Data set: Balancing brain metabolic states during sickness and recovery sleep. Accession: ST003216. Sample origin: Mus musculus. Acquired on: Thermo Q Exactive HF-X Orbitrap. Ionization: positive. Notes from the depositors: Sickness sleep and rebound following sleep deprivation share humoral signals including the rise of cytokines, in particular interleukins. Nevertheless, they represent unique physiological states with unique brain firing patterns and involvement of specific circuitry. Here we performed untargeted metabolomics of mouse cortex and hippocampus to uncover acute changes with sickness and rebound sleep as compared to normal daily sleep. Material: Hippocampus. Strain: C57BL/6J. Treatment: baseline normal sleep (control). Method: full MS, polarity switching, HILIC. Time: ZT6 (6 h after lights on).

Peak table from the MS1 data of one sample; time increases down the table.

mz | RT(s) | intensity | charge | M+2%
220.9345 | 999 | 7.0e5 | - | -
764.7994 | 999 | 5.2e5 | - | -
176.9894 | 999 | 4.2e5 | - | -
176.9661 | 1000 | 5.0e5 | - | -
124.0965 | 1002 | 2.3e6 | - | -
176.9767 | 1002 | 2.7e5 | - | -
194.0841 | 1003 | 4.0e6 | - | -
122.0809 | 1003 | 2.8e6 | - | -
308.0900 | 1003 | 8.5e5 | - | -
176.9512 | 1003 | 4.6e5 | - | -
114.0660 | 1004 | 5.3e6 | - | -
396.8978 | 1004 | 7.9e5 | - | -
748.8262 | 1004 | 3.8e5 | - | -
374.9158 | 1006 | 3.9e6 | - | -
130.0496 | 1006 | 2.7e6 | - | -
590.7988 | 1006 | 2.7e5 | - | -
86.0598 | 1007 | 1.3e6 | - | -
176.9743 | 1007 | 6.1e5 | - | -
176.9665 | 1008 | 5.7e5 | - | -
212.0887 | 1008 | 3.5e5 | - | -
114.0659 | 1009 | 4.9e6 | - | -
572.8613 | 1009 | 6.8e5 | - | -
176.9898 | 1009 | 5.5e5 | - | -
104.0703 | 1010 | 4.6e6 | - | -
217.1065 | 1011 | 2.7e6 | - | -
124.0966 | 1011 | 2.5e6 | - | -
176.9667 | 1011 | 6.1e5 | - | -
124.0866 | 1012 | 9.4e5 | - | -
130.0496 | 1013 | 2.7e6 | - | -
69.0697 | 1013 | 2.6e5 | - | -
193.9924 | 1017 | 2.7e5 | - | -
114.0660 | 1019 | 5.0e6 | - | -
136.0615 | 1019 | 2.4e6 | - | -
212.0897 | 1020 | 4.7e5 | - | -
212.0889 | 1023 | 4.7e5 | - | -
214.9265 | 1024 | 4.8e6 | - | -
550.8794 | 1024 | 2.2e6 | - | -
176.9661 | 1024 | 6.4e5 | - | -
130.0496 | 1025 | 3.0e6 | - | -
124.0965 | 1025 | 2.3e6 | - | -
574.8248 | 1025 | 3.5e5 | - | -
217.9972 | 1028 | 4.2e6 | 1 | -
176.9667 | 1030 | 6.5e5 | - | -
352.9235 | 1030 | 3.2e5 | - | -
193.9931 | 1030 | 2.6e5 | - | -
124.0965 | 1033 | 2.2e6 | - | -
91.0540 | 1033 | 8.7e5 | - | -
280.9928 | 1033 | 8.7e5 | - | -
132.1016 | 1034 | 2.6e6 | - | -
194.0003 | 1034 | 5.5e5 | - | -
199.9867 | 1035 | 1.1e6 | - | -
415.9296 | 1035 | 2.9e5 | - | -
352.9211 | 1036 | 3.2e5 | - | -
124.0965 | 1038 | 2.3e6 | - | -
176.9754 | 1038 | 7.3e5 | - | -
114.0659 | 1039 | 4.8e6 | - | -
152.1277 | 1039 | 2.6e6 | - | -
98.9839 | 1039 | 1.1e6 | - | -
130.0496 | 1041 | 2.9e6 | - | -
115.0751 | 1041 | 1.1e6 | 1 | -
193.9922 | 1042 | 2.9e5 | - | -
726.8444 | 1043 | 8.3e5 | - | -
135.1012 | 1046 | 3.0e6 | - | -
171.1124 | 1047 | 2.8e6 | - | -
124.0866 | 1048 | 9.3e5 | - | -
114.0659 | 1050 | 5.7e6 | - | -
104.0703 | 1050 | 5.2e6 | - | -
135.1012 | 1050 | 3.6e6 | - | -
130.0496 | 1050 | 3.4e6 | - | -
124.0965 | 1050 | 2.9e6 | - | -
86.0598 | 1050 | 1.6e6 | - | -
212.0890 | 1050 | 3.7e5 | - | -
530.9016 | 1052 | 3.1e5 | - | -
124.0965 | 1053 | 2.3e6 | - | -
902.8070 | 1054 | 3.1e5 | - | -
194.0840 | 1055 | 4.8e6 | - | -
217.9972 | 1055 | 3.8e6 | - | -
212.0890 | 1055 | 4.9e5 | - | -
130.0496 | 1057 | 2.6e6 | - | -
352.9216 | 1059 | 3.7e5 | - | -
176.9662 | 1060 | 7.0e5 | - | -
193.9921 | 1060 | 2.9e5 | - | -
136.0212 | 1065 | 1.5e6 | - | -
212.0978 | 1065 | 1.4e6 | - | -
194.0002 | 1065 | 9.1e5 | - | -
176.9669 | 1065 | 7.8e5 | - | -
212.0897 | 1065 | 4.4e5 | - | -
114.0659 | 1066 | 5.0e6 | - | -
124.0866 | 1066 | 8.9e5 | - | -
176.9898 | 1066 | 5.2e5 | - | -
728.8044 | 1069 | 4.8e5 | - | -
213.0942 | 1071 | 3.2e5 | - | -
176.9508 | 1072 | 5.0e5 | - | -
212.0889 | 1073 | 4.2e5 | - | -
124.0965 | 1074 | 2.5e6 | - | -
552.8430 | 1074 | 1.5e6 | - | -
904.7696 | 1078 | 3.7e5 | - | -
130.0495 | 1079 | 3.3e6 | - | -
352.9234 | 1081 | 3.0e5 | - | -
352.9213 | 1086 | 3.2e5 | - | -
